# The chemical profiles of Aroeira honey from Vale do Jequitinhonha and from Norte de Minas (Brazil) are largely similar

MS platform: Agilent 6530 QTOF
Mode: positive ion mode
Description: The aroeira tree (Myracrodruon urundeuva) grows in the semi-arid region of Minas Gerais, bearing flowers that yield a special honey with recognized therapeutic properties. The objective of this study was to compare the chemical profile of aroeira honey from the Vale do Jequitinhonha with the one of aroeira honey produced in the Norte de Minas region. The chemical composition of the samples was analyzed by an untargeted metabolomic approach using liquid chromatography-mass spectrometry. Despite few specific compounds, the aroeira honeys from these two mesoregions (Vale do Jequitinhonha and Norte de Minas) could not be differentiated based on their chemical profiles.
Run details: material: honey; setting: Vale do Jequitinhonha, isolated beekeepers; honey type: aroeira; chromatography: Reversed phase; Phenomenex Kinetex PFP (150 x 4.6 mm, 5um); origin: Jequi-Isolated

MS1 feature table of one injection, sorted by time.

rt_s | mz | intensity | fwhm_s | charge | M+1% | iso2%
344 | 130.065 | 1.6e3 | 8 | - | - | -
344 | 114.947 | 1.3e3 | 5 | - | - | -
344 | 122.056 | 1.1e3 | 4 | - | - | -
345 | 203.082 | 1.1e3 | 5 | - | - | -
345 | 231.077 | 3.2e3 | 4 | - | - | -
345 | 154.974 | 1.1e3 | 38 | - | - | -
346 | 383.147 | 2.9e3 | 9 | 1 | 33 | -
347 | 150.113 | 1.6e3 | 24 | - | - | -
347 | 279.163 | 1.1e3 | 4 | - | - | -
347 | 207.032 | 1.0e3 | 7 | - | - | -
348 | 365.107 | 1.6e3 | 28 | - | - | -
348 | 110.955 | 1.2e3 | 7 | - | - | -
348 | 441.801 | 1.0e3 | 16 | - | - | -
348 | 124.936 | 1.1e3 | 7 | - | - | -
348 | 158.058 | 1.0e3 | 4 | - | - | -
349 | 126.949 | 1.2e3 | 6 | - | - | -
349 | 180.975 | 1.0e3 | 4 | - | - | -
349 | 275.237 | 1.0e3 | 4 | - | - | -
350 | 299.114 | 2.5e3 | 4 | 1 | 22 | -
351 | 140.071 | 3.0e3 | 6 | - | - | -
351 | 316.994 | 1.1e3 | 4 | - | - | -
351 | 170.998 | 1.0e3 | 4 | - | - | -
351 | 273.182 | 9.3e2 | 10 | - | - | -
351 | 393.298 | 1.8e3 | 37 | - | - | -
351 | 241.106 | 1.7e3 | 3 | - | - | -
351 | 272.101 | 1.2e3 | 3 | - | - | -
352 | 290.114 | 3.4e3 | 5 | - | - | -
352 | 110.070 | 2.1e3 | 10 | - | - | -
352 | 234.149 | 2.0e3 | 47 | - | - | -
352 | 110.958 | 1.2e3 | 5 | - | - | -
353 | 141.959 | 1.2e3 | 4 | - | - | -
353 | 109.101 | 1.1e3 | 10 | - | - | -
353 | 102.944 | 1.2e3 | 5 | - | - | -
353 | 136.064 | 9.9e2 | 7 | - | - | -
354 | 322.129 | 2.9e3 | 5 | 1 | 31 | -
354 | 121.029 | 2.7e3 | 18 | - | - | -
354 | 152.058 | 9.5e2 | 17 | - | - | -
355 | 339.155 | 2.7e3 | 4 | 1 | 28 | -
355 | 543.182 | 2.3e3 | 5 | 1 | 32 | -
355 | 207.032 | 1.1e3 | 17 | - | - | -
355 | 399.140 | 1.0e3 | 5 | - | - | -
355 | 106.040 | 1.0e3 | 6 | - | - | -
356 | 315.156 | 1.4e3 | 22 | - | - | -
356 | 216.123 | 9.4e2 | 11 | - | - | -
356 | 130.065 | 1.9e3 | 6 | - | - | -
356 | 382.148 | 1.7e3 | 103 | - | - | -
356 | 132.045 | 1.5e3 | 5 | - | - | -
356 | 263.094 | 1.4e3 | 4 | - | - | -
356 | 180.041 | 1.1e3 | 6 | - | - | -
357 | 177.103 | 1.7e3 | 5 | - | - | -
357 | 279.160 | 1.6e3 | 22 | 1 | 30 | -
357 | 148.077 | 1.4e3 | 4 | - | - | -
357 | 233.138 | 1.1e3 | 8 | - | - | -
357 | 351.118 | 1.1e3 | 4 | - | - | -
357 | 303.149 | 9.6e2 | 8 | - | - | -
357 | 116.931 | 1.7e3 | 7 | - | - | -
357 | 149.057 | 1.7e3 | 9 | - | - | -
357 | 120.907 | 1.2e3 | 10 | - | - | -
357 | 246.086 | 1.0e3 | 7 | - | - | -
358 | 166.959 | 1.5e3 | 29 | - | - | -
358 | 193.930 | 1.4e3 | 38 | - | - | -
358 | 353.173 | 1.2e3 | 7 | - | - | -
358 | 161.060 | 1.5e3 | 39 | - | - | -
358 | 279.158 | 1.2e3 | 8 | - | - | -
360 | 245.079 | 1.1e3 | 3 | - | - | -
360 | 178.124 | 1.3e3 | 7 | - | - | -
361 | 338.124 | 1.3e3 | 4 | - | - | -
361 | 243.942 | 1.0e3 | 14 | - | - | -
361 | 311.139 | 9.6e2 | 6 | - | - | -
361 | 170.996 | 1.1e3 | 10 | - | - | -
361 | 109.945 | 1.1e3 | 7 | - | - | -
362 | 128.951 | 2.4e3 | 172 | - | - | -
362 | 174.102 | 1.3e3 | 4 | - | - | -
363 | 266.100 | 1.0e3 | 5 | - | - | -
363 | 273.186 | 1.0e3 | 7 | - | - | -
365 | 193.929 | 1.8e3 | 12 | - | - | -
365 | 122.058 | 1.1e3 | 2 | - | - | -
365 | 414.269 | 1.3e3 | 34 | - | - | -
365 | 158.060 | 1.2e3 | 10 | - | - | -
365 | 159.068 | 1.0e3 | 4 | - | - | -
366 | 111.045 | 9.4e2 | 9 | - | - | -
367 | 149.060 | 1.5e3 | 4 | - | - | -
367 | 105.033 | 1.3e3 | 12 | - | - | -
367 | 308.115 | 1.1e3 | 6 | - | - | -
367 | 124.961 | 1.3e3 | 7 | - | - | -
368 | 127.073 | 1.3e3 | 10 | - | - | -
368 | 309.123 | 1.3e3 | 25 | - | - | -
368 | 441.802 | 1.4e3 | 17 | - | - | -
369 | 130.029 | 9.8e2 | 2 | - | - | -
370 | 282.118 | 1.7e3 | 3 | - | - | -
370 | 393.297 | 1.3e3 | 26 | - | - | -
371 | 490.192 | 3.3e3 | 5 | 1 | 34 | -
371 | 297.239 | 1.5e3 | 12 | - | - | -
371 | 140.955 | 1.5e3 | 5 | - | - | -
371 | 126.967 | 1.2e3 | 17 | - | - | -
371 | 194.118 | 3.0e3 | 34 | - | - | -
371 | 168.950 | 1.1e3 | 4 | - | - | -
371 | 142.122 | 9.3e2 | 3 | - | - | -
372 | 120.907 | 9.8e2 | 8 | - | - | -
372 | 152.980 | 1.7e3 | 41 | - | - | -
